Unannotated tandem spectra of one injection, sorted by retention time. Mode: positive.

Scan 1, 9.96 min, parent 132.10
mz = [55.934, 56.932, 62.929, 71.929, 72.936, 73.940, 89.942, 90.902, 90.941, 100.933, 103.959, 113.956];
ab = [17, 5, 29, 10, 47, 14, 15, 100, 23, 5, 5, 5];

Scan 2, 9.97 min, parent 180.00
mz = [120.955];
ab = [100];

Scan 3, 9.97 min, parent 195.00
mz = [55.054, 79.052, 81.072, 107.052, 107.079, 152.060, 167.072];
ab = [57, 69, 35, 40, 60, 95, 100];

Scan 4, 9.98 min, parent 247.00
mz = [59.051, 131.093, 172.860, 229.135];
ab = [58, 87, 100, 77];

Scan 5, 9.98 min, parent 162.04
mz = [55.933, 57.933, 58.943, 70.066, 73.028, 84.956, 102.940, 116.067, 116.081, 143.959];
ab = [3, 13, 3, 5, 100, 4, 10, 27, 11, 2];

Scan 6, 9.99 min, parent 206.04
mz = [70.961];
ab = [100];

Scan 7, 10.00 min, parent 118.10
mz = [55.934, 56.942, 57.937, 58.065, 59.072, 59.930, 71.928, 72.937, 76.928, 89.938];
ab = [36, 4, 4, 37, 18, 6, 21, 100, 9, 17];

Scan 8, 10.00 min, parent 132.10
mz = [55.935, 62.930, 62.987, 71.927, 71.932, 72.935, 73.939, 89.939, 90.903, 90.937, 103.950, 113.966];
ab = [13, 18, 4, 8, 6, 28, 13, 12, 100, 14, 4, 6];

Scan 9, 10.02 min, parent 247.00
mz = [115.070, 124.086, 131.083, 200.862, 229.145];
ab = [30, 23, 36, 20, 100];

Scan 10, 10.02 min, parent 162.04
mz = [57.939, 70.064, 72.043, 73.028, 98.961, 99.965, 116.069, 130.947, 146.090];
ab = [14, 26, 5, 100, 8, 2, 38, 10, 16];

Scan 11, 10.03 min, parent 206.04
mz = [164.904];
ab = [100];

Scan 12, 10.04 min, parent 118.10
mz = [55.933, 56.940, 58.065, 58.949, 59.074, 59.929, 71.929, 72.936, 76.929, 89.938, 99.969, 100.945];
ab = [23, 4, 73, 3, 15, 5, 40, 100, 11, 32, 2, 5];

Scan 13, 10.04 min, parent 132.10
mz = [55.933, 56.933, 62.928, 71.929, 72.939, 73.936, 89.940, 90.902, 90.937, 103.955, 113.957];
ab = [15, 5, 20, 15, 30, 19, 17, 100, 21, 9, 15];

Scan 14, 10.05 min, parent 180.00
mz = [108.083];
ab = [100];

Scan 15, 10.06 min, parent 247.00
mz = [117.068, 146.963, 173.103, 174.966, 229.070, 229.148];
ab = [36, 40, 87, 22, 25, 100];

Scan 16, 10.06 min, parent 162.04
mz = [58.944, 70.066, 73.029, 98.959, 99.970, 116.070];
ab = [5, 16, 100, 14, 3, 36];

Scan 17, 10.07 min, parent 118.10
mz = [55.934, 56.944, 57.935, 58.065, 58.954, 59.074, 59.930, 71.927, 72.083, 72.936, 76.925, 76.933, 89.939, 100.940];
ab = [36, 4, 12, 63, 4, 16, 9, 36, 4, 100, 4, 8, 25, 10];

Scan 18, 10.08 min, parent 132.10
mz = [55.933, 61.926, 62.929, 71.932, 72.928, 72.936, 73.935, 89.941, 90.902, 90.941, 103.954, 113.961];
ab = [9, 4, 25, 14, 13, 30, 13, 14, 100, 11, 8, 3];

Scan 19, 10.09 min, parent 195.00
mz = [51.021, 93.069, 95.050, 121.037, 123.078, 133.100, 167.069, 177.128];
ab = [27, 54, 37, 62, 83, 76, 24, 100];

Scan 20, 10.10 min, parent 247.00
mz = [57.070, 124.087, 187.148, 205.093, 229.140, 229.226, 229.242];
ab = [6, 32, 11, 47, 100, 25, 38];

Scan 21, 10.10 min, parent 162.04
mz = [55.934, 57.931, 73.028, 98.957, 102.942, 116.070, 144.068, 146.096];
ab = [5, 5, 100, 9, 8, 70, 10, 8];

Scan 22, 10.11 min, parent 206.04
mz = [81.035];
ab = [100];

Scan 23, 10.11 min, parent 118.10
mz = [55.933, 56.944, 58.064, 59.073, 59.929, 71.929, 72.936, 76.931, 89.938];
ab = [36, 12, 75, 24, 8, 44, 100, 22, 21];

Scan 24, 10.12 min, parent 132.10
mz = [55.934, 56.932, 56.940, 62.929, 71.929, 72.932, 73.937, 88.014, 89.944, 90.903, 90.940, 103.958, 113.951];
ab = [24, 2, 6, 19, 22, 42, 23, 3, 5, 100, 16, 7, 6];

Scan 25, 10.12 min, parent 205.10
mz = [109.095, 117.072, 130.926, 149.018, 163.959, 177.132];
ab = [36, 100, 13, 28, 59, 15];

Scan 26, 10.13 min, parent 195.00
mz = [65.035, 67.052, 79.055, 95.047, 109.096, 163.076, 167.065, 177.133];
ab = [45, 46, 17, 55, 78, 96, 97, 100];

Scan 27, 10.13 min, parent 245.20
mz = [129.071];
ab = [100];

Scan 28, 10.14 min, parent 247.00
mz = [57.070, 71.068, 88.074, 89.078, 106.084, 200.866, 229.241];
ab = [19, 16, 46, 39, 18, 20, 100];

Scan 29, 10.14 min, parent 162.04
mz = [57.930, 58.940, 70.066, 73.028, 98.958, 102.944, 116.073, 144.074];
ab = [5, 3, 16, 100, 7, 10, 40, 2];

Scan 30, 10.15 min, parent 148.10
mz = [61.925];
ab = [100];

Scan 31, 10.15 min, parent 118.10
mz = [55.934, 56.942, 58.065, 59.073, 59.929, 71.928, 72.937, 76.930, 89.940, 90.950];
ab = [33, 7, 52, 20, 8, 35, 100, 7, 20, 3];

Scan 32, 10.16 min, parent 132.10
mz = [55.933, 56.935, 62.928, 71.927, 72.937, 73.936, 90.903, 90.937, 90.943, 103.954, 114.961];
ab = [44, 24, 31, 11, 22, 23, 100, 7, 4, 12, 2];

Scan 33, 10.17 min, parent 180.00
mz = [77.036, 92.056, 108.077, 120.950];
ab = [80, 58, 95, 100];

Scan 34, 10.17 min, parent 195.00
mz = [77.035, 89.057, 91.050, 105.066, 107.087, 121.101, 136.045, 149.083];
ab = [100, 54, 72, 39, 98, 94, 66, 70];

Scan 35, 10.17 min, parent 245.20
mz = [105.073, 141.922, 185.910, 203.910];
ab = [13, 29, 100, 35];

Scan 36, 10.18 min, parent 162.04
mz = [55.935, 56.939, 70.067, 73.028, 88.078, 98.967, 99.968, 102.945, 116.069, 120.979, 144.074];
ab = [5, 10, 41, 100, 4, 2, 7, 19, 50, 10, 11];

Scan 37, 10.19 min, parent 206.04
mz = [206.116];
ab = [100];

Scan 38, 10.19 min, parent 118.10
mz = [55.933, 56.939, 56.945, 58.065, 59.073, 59.930, 71.928, 72.937, 76.932, 89.939];
ab = [38, 6, 2, 72, 24, 3, 45, 100, 13, 31];

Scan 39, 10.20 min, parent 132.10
mz = [55.933, 56.933, 62.927, 71.929, 72.927, 72.938, 73.936, 89.938, 90.903, 90.933, 90.943, 103.956, 113.963];
ab = [20, 6, 16, 8, 9, 25, 19, 13, 100, 4, 5, 4, 5];

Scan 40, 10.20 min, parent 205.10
mz = [65.040, 77.036, 118.060, 146.076, 149.017, 149.053];
ab = [50, 27, 45, 25, 50, 100];

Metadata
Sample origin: Mus musculus
Acquired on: ABI Sciex 5600 TripleTOF
Material: serum
Genotype: wild type
Treatment: untreated control
Run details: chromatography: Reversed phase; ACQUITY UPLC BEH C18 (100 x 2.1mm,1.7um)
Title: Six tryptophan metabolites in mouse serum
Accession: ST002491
